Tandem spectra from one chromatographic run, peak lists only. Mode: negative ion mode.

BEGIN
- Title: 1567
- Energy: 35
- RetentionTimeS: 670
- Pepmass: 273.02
peak_mz	norm. int.
204.93	100.0
205.98	8.4
226.95	9.1
240.89	21.1
254.03	4.2
END

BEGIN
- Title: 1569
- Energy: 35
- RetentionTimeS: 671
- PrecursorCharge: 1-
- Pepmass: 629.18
peak_mz	norm. int.
393.15	6.9
448.93	4.5
467.09	4.2
470.14	5.1
495.12	3.8
509.10	9.1
513.06	49.7
514.07	100.0
515.16	16.7
581.82	6.9
582.79	4.9
583.66	6.1
610.93	21.6
611.95	5.6
END

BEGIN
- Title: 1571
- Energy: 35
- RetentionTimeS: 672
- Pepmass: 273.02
peak_mz	norm. int.
172.88	3.6
205.07	100.0
206.03	8.7
226.82	12.7
227.92	3.7
240.81	28.1
241.95	3.4
END

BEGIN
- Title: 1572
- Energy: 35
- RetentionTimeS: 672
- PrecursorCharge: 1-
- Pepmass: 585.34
peak_mz	norm. int.
215.20	5.2
235.16	7.5
367.24	100.0
368.27	17.7
393.98	6.6
409.05	22.8
421.12	5.9
499.33	4.5
500.71	17.8
516.00	6.1
516.77	6.5
537.77	7.7
538.72	22.4
539.86	16.6
END

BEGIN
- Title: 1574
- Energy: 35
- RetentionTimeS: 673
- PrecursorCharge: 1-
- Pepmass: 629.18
peak_mz	norm. int.
359.21	6.0
376.97	4.0
393.15	5.2
467.20	3.1
509.09	7.1
513.02	39.9
514.04	100.0
515.11	17.2
581.87	4.3
582.78	3.4
585.27	3.0
611.02	17.9
612.22	4.3
END

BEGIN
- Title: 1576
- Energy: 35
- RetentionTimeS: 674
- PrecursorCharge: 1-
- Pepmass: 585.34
peak_mz	norm. int.
235.08	17.5
349.11	6.4
367.15	100.0
368.20	15.9
409.24	21.9
421.18	9.9
495.51	5.9
499.22	5.1
499.90	4.9
501.62	6.7
516.93	5.4
537.79	29.1
538.87	10.1
539.58	10.6
END

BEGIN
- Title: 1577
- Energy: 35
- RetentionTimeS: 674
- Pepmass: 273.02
peak_mz	norm. int.
204.94	100.0
205.95	6.3
226.96	11.4
240.85	29.0
END

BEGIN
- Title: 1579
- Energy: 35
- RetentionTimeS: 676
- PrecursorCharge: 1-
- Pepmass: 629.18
peak_mz	norm. int.
393.17	5.3
509.14	5.2
513.06	43.3
514.10	100.0
515.13	18.2
582.71	5.4
583.89	3.7
610.95	19.5
612.11	5.1
END

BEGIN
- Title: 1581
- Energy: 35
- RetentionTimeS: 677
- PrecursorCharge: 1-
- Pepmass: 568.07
peak_mz	norm. int.
207.05	19.9
303.98	10.3
324.94	4.2
325.94	4.2
344.79	5.2
345.86	8.0
346.86	6.4
347.86	100.0
348.68	9.3
500.77	11.1
520.50	16.8
521.16	5.1
521.86	20.2
522.79	12.2
END

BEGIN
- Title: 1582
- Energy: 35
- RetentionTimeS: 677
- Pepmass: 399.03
peak_mz	norm. int.
160.97	5.6
218.88	100.0
219.98	5.3
330.92	9.8
352.95	3.1
354.83	5.2
380.63	3.3
END

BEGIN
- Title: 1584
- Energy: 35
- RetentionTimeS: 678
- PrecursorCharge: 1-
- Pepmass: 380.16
peak_mz	norm. int.
146.01	59.0
218.22	6.2
218.95	10.3
264.95	14.3
290.05	12.0
294.85	5.7
302.02	29.0
303.08	5.7
308.08	73.0
309.19	7.3
332.84	6.2
334.84	10.0
362.11	100.0
363.09	15.3
END

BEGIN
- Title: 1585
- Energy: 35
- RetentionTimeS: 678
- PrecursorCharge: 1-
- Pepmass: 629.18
peak_mz	norm. int.
393.04	4.9
470.11	3.6
495.25	3.6
509.16	5.3
512.33	4.2
513.19	46.7
514.11	100.0
515.17	20.1
581.91	4.9
582.83	5.8
583.72	4.7
611.01	22.0
612.12	4.3
END

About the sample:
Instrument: Thermo Scientific LTQ FT
Repository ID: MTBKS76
